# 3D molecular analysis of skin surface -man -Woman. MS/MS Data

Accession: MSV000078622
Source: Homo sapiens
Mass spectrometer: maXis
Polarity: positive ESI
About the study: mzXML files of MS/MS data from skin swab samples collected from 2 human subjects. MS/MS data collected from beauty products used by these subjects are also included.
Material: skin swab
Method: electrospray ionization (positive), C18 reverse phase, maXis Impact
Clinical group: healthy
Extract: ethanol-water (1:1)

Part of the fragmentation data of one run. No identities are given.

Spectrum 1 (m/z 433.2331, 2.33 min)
{"ions": [[80.957, 18], [85.953, 27], [120.011, 19], [127.087, 21], [147.117, 26], [149.060, 19], [157.064, 18], [173.072, 19], [181.107, 23], [203.062, 23], [210.096, 25], [211.136, 20], [213.160, 19], [219.134, 21], [231.172, 90], [244.148, 23], [245.079, 16], [246.136, 21], [247.127, 20], [251.126, 18], [256.139, 29], [257.100, 18], [257.142, 25], [259.057, 22], [264.988, 16], [278.125, 16], [284.124, 100], [302.137, 61], [303.128, 16], [329.200, 19], [356.712, 24], [373.116, 17], [394.231, 17], [415.117, 18], [425.940, 26], [431.268, 21]]}

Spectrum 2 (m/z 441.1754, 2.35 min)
{"ions": [[89.884, 21], [112.104, 25], [123.041, 24], [137.061, 23], [143.116, 25], [155.085, 24], [204.070, 20], [215.032, 18], [230.119, 22], [254.766, 32], [271.064, 20], [286.114, 22], [301.115, 24], [313.137, 21], [316.849, 12], [321.158, 15], [326.681, 23], [327.883, 29], [328.172, 18], [352.197, 17], [354.985, 26], [362.668, 29], [366.179, 21], [369.457, 12], [371.910, 24], [384.200, 19], [399.079, 30], [402.186, 20], [420.731, 16], [422.030, 12], [431.176, 21], [431.664, 28], [432.463, 26], [438.247, 19], [439.331, 24], [441.175, 100]]}

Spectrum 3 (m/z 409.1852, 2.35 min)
{"ions": [[110.072, 48], [111.051, 32], [114.102, 26], [120.078, 32], [129.101, 40], [155.085, 38], [193.130, 43], [210.079, 41], [211.093, 24], [211.220, 21], [211.240, 17], [225.000, 16], [239.253, 24], [246.186, 24], [249.093, 18], [253.171, 34], [261.166, 26], [279.161, 20], [281.154, 26], [315.321, 35], [344.079, 26], [349.777, 26], [363.309, 32], [364.087, 40], [391.128, 26], [392.345, 18], [397.117, 38], [401.987, 21], [403.432, 32], [403.899, 32], [407.183, 30], [407.240, 38], [409.184, 100]]}

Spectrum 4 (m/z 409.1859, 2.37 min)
{"ions": [[120.078, 22], [127.143, 20], [130.093, 19], [181.061, 16], [184.094, 26], [199.221, 20], [201.958, 21], [220.101, 18], [225.042, 21], [225.108, 24], [229.118, 23], [231.107, 20], [246.183, 37], [250.127, 22], [262.141, 12], [277.127, 14], [278.161, 26], [287.898, 17], [296.172, 24], [304.144, 16], [343.091, 16], [347.061, 20], [362.122, 23], [369.105, 15], [370.230, 26], [379.393, 31], [389.146, 20], [391.190, 19], [392.179, 14], [402.881, 26], [403.212, 29], [409.185, 100]]}

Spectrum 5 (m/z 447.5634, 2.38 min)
{"ions": [[161.062, 64], [163.072, 53], [181.104, 51], [187.128, 73], [203.088, 80], [205.004, 59], [207.138, 51], [221.080, 54], [229.835, 57], [232.155, 71], [242.094, 57], [246.124, 63], [247.118, 74], [259.105, 63], [262.141, 66], [279.158, 63], [301.187, 54], [319.167, 66], [321.668, 77], [343.839, 83], [361.206, 71], [385.152, 50], [388.675, 71], [391.269, 51], [401.133, 73], [418.167, 67], [421.205, 50], [428.737, 50], [437.997, 100], [441.896, 54], [442.926, 89]]}

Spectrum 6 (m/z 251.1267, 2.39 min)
{"ions": [[103.058, 13], [112.995, 13], [120.085, 11], [120.159, 4], [149.060, 10], [157.024, 12], [167.104, 10], [181.114, 12], [193.064, 7], [208.061, 13], [209.019, 13], [209.111, 15], [215.885, 7], [219.054, 10], [225.045, 8], [229.097, 11], [232.183, 6], [233.084, 9], [233.109, 12], [233.163, 8], [233.805, 6], [248.785, 5], [249.086, 8], [249.110, 12], [251.126, 100]]}

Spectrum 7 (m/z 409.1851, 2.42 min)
{"ions": [[97.876, 20], [110.063, 21], [111.070, 21], [120.082, 22], [129.078, 19], [149.008, 21], [151.042, 18], [156.078, 20], [182.058, 21], [199.069, 18], [199.111, 18], [207.018, 19], [209.154, 23], [212.146, 18], [219.057, 18], [234.173, 20], [237.103, 20], [241.145, 19], [246.183, 21], [250.083, 18], [253.092, 19], [302.127, 22], [330.103, 18], [331.058, 24], [331.109, 24], [350.204, 20], [358.853, 27], [360.945, 24], [363.217, 18], [381.850, 25], [397.882, 27], [403.224, 21], [404.223, 24], [406.174, 23], [407.182, 19], [409.185, 100]]}

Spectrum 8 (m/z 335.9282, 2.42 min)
{"ions": [[96.078, 28], [110.069, 24], [143.104, 24], [148.058, 26], [153.049, 25], [184.216, 30], [189.009, 24], [191.017, 24], [207.121, 27], [223.108, 25], [244.990, 68], [263.018, 30], [268.080, 24], [270.141, 25], [270.202, 26], [281.898, 33], [292.130, 26], [315.670, 23], [317.841, 27], [321.824, 27], [322.210, 38], [322.875, 24], [323.855, 27], [324.149, 25], [330.121, 24], [330.855, 31], [331.675, 100], [333.140, 23], [333.165, 27]]}

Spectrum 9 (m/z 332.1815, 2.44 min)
{"ions": [[103.086, 66], [129.107, 74], [136.076, 60], [143.118, 65], [149.057, 63], [156.077, 62], [157.126, 62], [167.068, 63], [168.974, 66], [184.072, 66], [185.151, 63], [213.909, 65], [217.108, 68], [221.041, 66], [237.081, 66], [251.116, 69], [279.191, 65], [284.174, 65], [287.995, 71], [296.830, 84], [297.138, 60], [299.104, 65], [313.129, 69], [315.090, 62], [322.074, 79], [327.141, 100], [330.223, 59], [330.250, 79]]}

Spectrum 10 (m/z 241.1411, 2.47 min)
{"ions": [[119.062, 22], [137.020, 30], [138.921, 21], [164.135, 36], [165.090, 5], [167.068, 18], [168.073, 27], [179.148, 30], [181.162, 23], [192.113, 11], [195.121, 25], [197.129, 23], [198.132, 11], [208.872, 19], [209.044, 31], [209.142, 11], [215.145, 19], [220.139, 38], [223.079, 23], [223.099, 32], [226.139, 32], [229.211, 23], [231.074, 40], [239.093, 36], [239.134, 22], [241.140, 100]]}

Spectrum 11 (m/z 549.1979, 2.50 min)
{"ions": [[121.037, 24], [147.112, 26], [151.037, 28], [164.130, 32], [169.057, 22], [179.068, 32], [183.080, 26], [187.077, 26], [189.058, 19], [194.121, 25], [207.138, 27], [220.086, 34], [225.146, 22], [247.058, 23], [310.020, 22], [310.146, 32], [325.128, 20], [325.168, 25], [361.119, 36], [363.999, 20], [367.180, 23], [407.162, 19], [440.186, 27], [448.244, 25], [464.279, 24], [481.245, 23], [504.972, 21], [508.246, 24], [516.264, 27], [517.916, 20], [524.286, 25], [533.122, 30], [535.993, 26], [545.829, 20], [546.620, 30], [549.196, 100]]}

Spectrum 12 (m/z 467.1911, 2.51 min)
{"ions": [[93.043, 11], [156.028, 10], [169.063, 12], [185.041, 15], [187.150, 10], [188.025, 15], [195.096, 14], [209.078, 10], [211.144, 10], [234.822, 15], [238.076, 16], [245.113, 17], [264.126, 10], [265.876, 10], [269.108, 10], [279.125, 12], [281.157, 11], [287.135, 12], [302.903, 10], [332.182, 13], [337.108, 13], [345.102, 13], [354.081, 16], [356.185, 12], [357.219, 12], [366.224, 15], [383.189, 11], [397.228, 10], [401.296, 11], [405.822, 12], [421.764, 11], [440.232, 11], [449.230, 11], [451.165, 15], [464.167, 12], [467.187, 100]]}

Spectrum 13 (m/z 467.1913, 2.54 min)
{"ions": [[95.055, 10], [126.921, 7], [135.080, 10], [147.074, 6], [155.085, 7], [163.044, 7], [185.089, 7], [203.102, 9], [205.081, 7], [207.012, 7], [209.119, 9], [210.119, 9], [219.031, 11], [248.142, 8], [252.908, 8], [269.098, 10], [274.957, 7], [283.159, 9], [285.112, 11], [295.084, 9], [332.186, 7], [339.722, 6], [339.913, 9], [343.190, 8], [399.178, 8], [403.256, 7], [444.204, 9], [447.259, 7], [450.763, 10], [456.201, 11], [460.257, 6], [464.189, 9], [464.455, 10], [465.266, 9], [465.536, 9], [467.189, 100]]}

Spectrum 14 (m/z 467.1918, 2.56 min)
{"ions": [[106.052, 9], [123.923, 8], [124.038, 9], [134.950, 10], [151.039, 11], [179.071, 9], [193.055, 8], [193.105, 10], [210.024, 8], [222.069, 12], [239.121, 10], [251.142, 12], [265.130, 9], [269.144, 8], [281.110, 10], [281.142, 12], [284.158, 14], [294.124, 11], [299.184, 9], [327.159, 10], [339.198, 10], [346.394, 8], [358.202, 10], [378.722, 11], [429.045, 7], [434.136, 12], [434.206, 15], [440.859, 10], [442.448, 16], [447.015, 9], [448.219, 10], [449.172, 9], [464.167, 7], [464.253, 7], [465.360, 9], [467.188, 100]]}

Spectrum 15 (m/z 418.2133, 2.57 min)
{"ions": [[109.072, 28], [136.078, 31], [139.043, 30], [148.060, 32], [153.054, 43], [153.128, 29], [160.129, 30], [166.981, 28], [167.073, 49], [176.095, 100], [178.127, 27], [203.093, 32], [213.026, 28], [214.093, 31], [215.135, 27], [226.082, 27], [229.030, 29], [258.119, 31], [265.146, 31], [268.084, 31], [268.172, 30], [286.171, 28], [291.155, 30], [294.186, 36], [297.108, 34], [300.172, 26], [313.669, 41], [329.178, 37], [354.891, 30], [364.698, 41], [381.186, 34], [402.202, 34], [412.258, 28], [415.132, 27], [416.151, 34], [416.229, 69]]}

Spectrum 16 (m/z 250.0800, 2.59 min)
{"ions": [[110.074, 73], [112.989, 78], [115.956, 66], [149.060, 68], [165.088, 90], [174.133, 69], [175.075, 58], [176.117, 68], [177.053, 85], [189.066, 17], [193.055, 80], [201.009, 86], [204.062, 93], [205.092, 61], [207.006, 75], [210.977, 64], [211.162, 64], [212.074, 100], [213.121, 76], [215.134, 46], [220.019, 64], [227.095, 83], [229.066, 78], [229.157, 73], [231.029, 73], [231.213, 53], [235.143, 91], [242.961, 68], [248.098, 97]]}

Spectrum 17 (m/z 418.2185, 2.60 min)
{"ions": [[110.065, 94], [124.034, 63], [137.064, 86], [167.068, 71], [175.046, 72], [181.050, 100], [184.059, 86], [216.983, 69], [219.099, 69], [233.051, 86], [251.126, 77], [252.177, 71], [257.080, 89], [262.170, 63], [264.790, 72], [268.080, 78], [271.211, 68], [281.203, 63], [324.092, 74], [326.166, 62], [362.107, 89], [370.222, 92], [371.219, 75], [374.062, 62], [375.418, 100], [378.238, 69], [380.207, 66], [380.401, 98], [385.718, 66], [399.273, 77], [403.100, 69], [403.860, 78], [415.205, 74], [415.252, 69], [415.457, 91], [416.221, 78]]}

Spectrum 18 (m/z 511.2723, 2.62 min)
{"ions": [[110.070, 49], [142.944, 62], [167.073, 54], [197.080, 44], [204.073, 60], [215.902, 58], [225.093, 45], [231.119, 44], [233.848, 72], [237.079, 52], [257.135, 54], [267.143, 45], [267.166, 57], [282.182, 49], [286.121, 53], [310.143, 47], [315.127, 52], [329.124, 44], [343.109, 46], [354.003, 72], [377.117, 47], [417.199, 64], [420.221, 59], [423.192, 46], [444.712, 48], [451.182, 70], [455.266, 45], [475.504, 45], [483.243, 60], [492.448, 46], [503.520, 56], [506.422, 70], [508.009, 58], [508.206, 62], [509.495, 59], [511.275, 100]]}

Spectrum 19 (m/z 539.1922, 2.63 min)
{"ions": [[137.060, 15], [163.036, 16], [163.084, 21], [175.077, 19], [179.132, 18], [185.160, 23], [193.077, 19], [217.147, 18], [219.099, 17], [219.980, 15], [237.072, 16], [252.079, 17], [258.154, 18], [273.103, 17], [275.122, 18], [281.123, 27], [283.147, 26], [309.138, 19], [311.136, 15], [319.085, 15], [334.187, 16], [363.153, 16], [374.127, 20], [375.152, 16], [433.062, 17], [443.654, 28], [459.271, 19], [462.689, 17], [467.130, 20], [493.150, 18], [525.257, 20], [527.956, 20], [532.778, 16], [537.167, 20], [537.266, 17], [539.191, 100]]}

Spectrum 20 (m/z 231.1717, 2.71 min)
{"ions": [[96.088, 22], [123.113, 10], [149.135, 19], [153.114, 21], [157.134, 30], [158.136, 17], [160.131, 100], [161.115, 13], [185.129, 36], [185.176, 12], [190.981, 4], [193.980, 20], [229.018, 18], [229.219, 28], [231.168, 40]]}

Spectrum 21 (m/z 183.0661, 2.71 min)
{"ions": [[95.047, 34], [98.104, 37], [111.040, 47], [115.112, 45], [125.060, 36], [140.055, 41], [141.958, 27], [150.116, 7], [153.048, 45], [155.072, 100], [165.085, 50], [170.053, 42], [181.053, 33]]}

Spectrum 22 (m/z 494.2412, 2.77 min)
{"ions": [[111.074, 30], [131.046, 59], [151.034, 34], [180.090, 30], [211.078, 39], [212.081, 29], [213.904, 33], [225.989, 33], [226.088, 31], [237.093, 35], [239.161, 41], [249.108, 30], [253.075, 30], [264.997, 43], [265.139, 37], [267.157, 29], [278.135, 29], [279.134, 47], [281.110, 29], [284.171, 38], [295.139, 53], [297.147, 100], [297.183, 44], [298.148, 72], [309.138, 30], [311.100, 34], [314.145, 50], [327.087, 35], [328.124, 29], [355.168, 31], [382.146, 35], [417.162, 37], [423.151, 30], [446.678, 32], [460.265, 43], [491.935, 41]]}

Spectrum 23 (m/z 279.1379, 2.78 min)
{"ions": [[103.054, 37], [120.080, 32], [125.093, 38], [137.099, 7], [137.141, 20], [165.126, 32], [185.094, 46], [186.117, 37], [189.093, 37], [192.086, 29], [194.117, 100], [207.110, 23], [207.146, 38], [219.207, 46], [220.136, 38], [220.213, 29], [221.029, 49], [223.114, 38], [225.080, 33], [239.089, 28], [249.077, 40], [258.109, 50], [263.118, 63], [277.103, 33], [277.129, 26]]}

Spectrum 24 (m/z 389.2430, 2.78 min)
{"ions": [[98.973, 65], [131.936, 42], [141.167, 38], [167.022, 38], [167.104, 41], [171.079, 57], [173.123, 54], [174.067, 43], [196.139, 46], [209.954, 54], [217.094, 60], [219.033, 47], [219.097, 65], [228.133, 43], [230.112, 100], [231.056, 38], [244.991, 51], [253.085, 55], [258.077, 52], [289.185, 54], [290.164, 41], [293.182, 62], [301.180, 41], [311.099, 74], [320.180, 54], [337.166, 46], [352.140, 42], [353.130, 36], [355.145, 47], [357.113, 52], [367.191, 42], [372.210, 51], [373.215, 42], [380.214, 62], [381.006, 38], [387.318, 40]]}

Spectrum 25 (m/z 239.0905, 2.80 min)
{"ions": [[111.110, 18], [116.062, 19], [117.066, 13], [121.099, 18], [125.095, 17], [127.051, 18], [128.060, 24], [129.057, 35], [146.064, 14], [148.045, 15], [154.956, 21], [156.884, 18], [158.070, 15], [163.077, 27], [164.986, 14], [174.066, 23], [181.095, 14], [184.091, 13], [184.164, 15], [187.044, 16], [188.082, 18], [189.104, 20], [191.143, 21], [203.074, 21], [205.118, 16], [210.125, 25], [219.101, 77], [220.069, 20], [220.099, 12], [221.118, 20], [223.126, 19], [225.083, 13], [237.097, 17], [237.111, 14], [237.158, 19], [239.092, 100]]}

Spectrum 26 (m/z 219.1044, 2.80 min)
{"ions": [[115.050, 46], [116.062, 42], [120.082, 46], [129.073, 54], [131.052, 31], [141.071, 93], [145.063, 36], [146.076, 85], [161.034, 43], [161.062, 49], [162.044, 47], [165.062, 44], [167.107, 57], [169.052, 35], [175.025, 58], [175.072, 42], [183.096, 11], [189.091, 57], [201.090, 31], [201.109, 41], [217.105, 100]]}

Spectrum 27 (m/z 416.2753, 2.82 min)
{"ions": [[147.105, 24], [150.099, 34], [185.011, 26], [200.115, 25], [203.105, 26], [205.092, 23], [210.104, 28], [213.156, 49], [220.036, 27], [224.090, 23], [227.170, 24], [237.100, 23], [255.160, 27], [263.140, 32], [280.130, 25], [337.148, 24], [343.134, 24], [343.230, 29], [354.167, 29], [360.080, 42], [372.047, 27], [374.208, 26], [388.216, 26], [396.134, 27], [399.353, 27], [401.171, 26], [401.232, 25], [408.138, 32], [413.262, 30], [414.114, 25], [414.225, 35], [416.273, 100]]}

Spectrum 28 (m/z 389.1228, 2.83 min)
{"ions": [[139.969, 18], [148.087, 18], [149.026, 24], [158.093, 25], [172.990, 26], [173.071, 22], [200.185, 23], [202.136, 23], [212.129, 20], [219.113, 27], [229.084, 21], [236.091, 18], [242.183, 21], [256.149, 20], [258.234, 23], [268.997, 23], [271.165, 20], [291.040, 24], [301.132, 29], [303.079, 20], [308.145, 16], [311.051, 36], [312.091, 28], [313.115, 33], [314.194, 20], [323.057, 25], [331.105, 21], [337.199, 20], [339.183, 20], [344.086, 17], [364.174, 26], [382.843, 30], [387.155, 20], [387.248, 28], [389.120, 100]]}

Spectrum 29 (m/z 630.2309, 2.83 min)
{"ions": [[127.100, 34], [135.121, 41], [136.074, 42], [192.039, 43], [205.055, 50], [208.067, 27], [246.111, 38], [257.167, 28], [264.103, 27], [265.097, 30], [297.115, 41], [315.129, 28], [317.143, 27], [323.079, 27], [327.190, 28], [361.187, 30], [370.134, 30], [379.202, 28], [389.127, 100], [390.144, 28], [407.132, 28], [415.063, 35], [423.147, 35], [431.663, 36], [441.728, 33], [443.206, 31], [448.134, 30], [531.143, 28], [549.751, 43], [621.608, 40], [621.717, 30], [622.502, 33], [626.725, 28], [627.965, 37], [628.315, 34], [630.231, 41]]}

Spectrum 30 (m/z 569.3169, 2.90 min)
{"ions": [[99.091, 18], [110.074, 24], [112.087, 17], [129.101, 15], [148.109, 21], [148.989, 22], [166.066, 15], [200.135, 18], [247.030, 16], [249.133, 27], [251.123, 16], [256.102, 18], [265.117, 26], [273.010, 16], [284.151, 16], [297.125, 17], [307.155, 37], [308.149, 16], [318.136, 18], [340.228, 18], [348.107, 18], [369.132, 18], [409.012, 18], [441.281, 19], [448.236, 23], [487.755, 23], [527.490, 22], [532.709, 25], [542.269, 22], [545.714, 21], [552.434, 18], [556.793, 16], [566.291, 18], [566.916, 23], [567.310, 20], [569.315, 100]]}

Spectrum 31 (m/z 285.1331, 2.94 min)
{"ions": [[99.041, 20], [117.068, 17], [137.057, 18], [158.101, 23], [162.024, 20], [179.111, 15], [181.039, 22], [193.086, 10], [195.099, 15], [197.049, 22], [207.092, 6], [207.135, 18], [209.108, 12], [209.154, 16], [215.061, 11], [223.094, 19], [231.137, 15], [243.051, 12], [248.242, 13], [250.187, 15], [255.122, 20], [256.210, 15], [265.149, 17], [267.156, 8], [283.122, 19], [283.146, 16], [285.130, 100]]}

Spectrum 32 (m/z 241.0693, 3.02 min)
{"ions": [[99.041, 21], [115.112, 25], [125.058, 19], [126.948, 26], [136.078, 18], [139.108, 26], [147.115, 21], [150.148, 17], [159.067, 18], [163.112, 21], [181.010, 23], [181.046, 47], [181.120, 19], [182.045, 20], [203.133, 24], [203.249, 21], [205.095, 20], [205.195, 24], [209.021, 15], [221.029, 16], [223.132, 22], [225.069, 17], [225.158, 21], [239.131, 24], [241.068, 100]]}

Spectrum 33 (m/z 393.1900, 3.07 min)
{"ions": [[75.984, 34], [104.105, 20], [137.057, 20], [143.113, 24], [157.101, 23], [168.057, 16], [170.068, 14], [206.048, 21], [222.087, 17], [226.966, 24], [227.065, 15], [235.054, 14], [241.131, 17], [242.152, 27], [243.104, 25], [245.075, 20], [256.969, 28], [264.129, 19], [278.108, 26], [292.161, 24], [295.080, 16], [301.090, 18], [305.168, 14], [335.083, 19], [338.205, 16], [347.105, 20], [364.763, 14], [367.085, 18], [375.028, 12], [375.337, 18], [379.222, 23], [384.179, 27], [391.174, 12], [391.205, 21], [393.196, 100]]}

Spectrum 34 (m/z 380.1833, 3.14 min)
{"ions": [[98.103, 18], [120.078, 19], [123.039, 26], [131.068, 16], [134.096, 19], [136.076, 24], [150.062, 25], [171.097, 48], [175.032, 24], [177.108, 18], [183.064, 16], [190.989, 23], [193.083, 18], [209.046, 22], [211.088, 23], [236.117, 18], [241.100, 18], [248.139, 100], [249.142, 17], [250.076, 16], [250.180, 24], [258.944, 20], [259.056, 16], [269.068, 18], [283.147, 16], [286.137, 14], [287.101, 22], [310.094, 26], [319.111, 15], [345.182, 39], [346.212, 16], [360.688, 25], [361.092, 17], [365.238, 16], [372.086, 23], [378.182, 20]]}

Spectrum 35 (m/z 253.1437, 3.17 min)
{"ions": [[97.100, 10], [108.093, 10], [109.026, 12], [112.989, 13], [121.099, 10], [125.095, 11], [143.106, 11], [151.108, 9], [154.961, 9], [157.089, 10], [169.127, 13], [170.127, 11], [171.100, 10], [177.124, 7], [183.067, 10], [185.160, 12], [191.099, 9], [193.155, 12], [203.104, 13], [206.088, 10], [207.015, 9], [208.087, 13], [215.066, 9], [219.228, 9], [236.178, 10], [238.856, 1], [243.023, 9], [245.072, 7], [245.113, 2], [245.917, 7], [248.753, 6], [251.041, 9], [251.088, 14], [251.126, 11], [253.143, 100]]}

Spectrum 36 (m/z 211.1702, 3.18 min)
{"ions": [[109.067, 61], [109.104, 59], [125.990, 38], [135.112, 53], [151.034, 47], [156.981, 46], [167.068, 66], [175.138, 15], [185.035, 74], [188.984, 60], [191.080, 55], [192.102, 53], [193.153, 100], [195.118, 44], [200.106, 71], [208.211, 72], [209.079, 52], [211.174, 66]]}

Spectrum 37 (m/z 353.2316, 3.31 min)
{"ions": [[98.972, 18], [117.903, 14], [119.077, 15], [127.109, 11], [129.037, 14], [146.996, 20], [152.103, 16], [179.863, 19], [181.128, 24], [207.135, 16], [213.139, 15], [237.106, 10], [238.066, 12], [253.107, 17], [261.056, 18], [273.155, 12], [279.158, 16], [295.180, 16], [296.151, 17], [301.094, 16], [301.176, 16], [308.120, 22], [314.060, 14], [317.221, 16], [325.250, 13], [335.123, 11], [336.184, 17], [336.235, 12], [345.180, 21], [351.132, 17], [351.144, 14], [351.182, 30], [351.189, 41], [351.205, 45], [351.259, 15], [353.228, 100]]}

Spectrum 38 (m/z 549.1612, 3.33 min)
{"ions": [[105.066, 7], [120.082, 8], [133.081, 6], [160.891, 6], [162.062, 7], [181.048, 9], [185.057, 6], [225.143, 6], [226.055, 8], [234.966, 7], [256.067, 8], [275.862, 8], [315.175, 7], [337.145, 6], [357.170, 7], [366.186, 7], [373.123, 7], [382.184, 7], [425.898, 8], [428.168, 7], [448.159, 7], [459.010, 7], [466.141, 8], [472.120, 8], [477.011, 6], [491.004, 6], [505.513, 9], [506.167, 7], [511.000, 8], [521.228, 11], [522.701, 8], [526.489, 6], [529.503, 7], [541.379, 9], [547.644, 7], [549.156, 100]]}

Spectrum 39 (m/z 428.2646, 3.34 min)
{"ions": [[125.064, 30], [129.098, 32], [133.084, 32], [155.099, 32], [164.996, 27], [171.103, 32], [177.115, 31], [199.123, 30], [221.136, 30], [243.151, 28], [244.976, 30], [261.162, 63], [267.055, 28], [277.143, 30], [287.020, 30], [303.131, 29], [314.084, 29], [314.166, 27], [324.228, 32], [335.101, 30], [354.092, 29], [362.743, 27], [370.188, 30], [371.115, 33], [380.110, 39], [397.164, 27], [401.128, 28], [406.255, 34], [412.250, 29], [413.171, 39], [417.243, 27], [417.272, 27], [425.212, 54], [425.264, 62], [426.250, 40], [428.261, 100]]}

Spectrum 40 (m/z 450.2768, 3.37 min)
{"ions": [[133.083, 65], [134.086, 61], [155.102, 56], [160.074, 64], [172.132, 55], [177.113, 55], [199.088, 61], [199.124, 65], [199.161, 74], [221.137, 100], [233.075, 61], [239.139, 94], [242.152, 65], [243.159, 52], [244.148, 51], [253.132, 50], [256.133, 51], [259.104, 56], [268.165, 54], [279.154, 52], [284.195, 51], [309.694, 75], [318.186, 56], [331.210, 72], [333.118, 66], [335.192, 55], [337.206, 72], [341.260, 50], [381.123, 60], [389.373, 50], [399.257, 56], [404.139, 65], [433.141, 55], [435.202, 51], [442.242, 50]]}
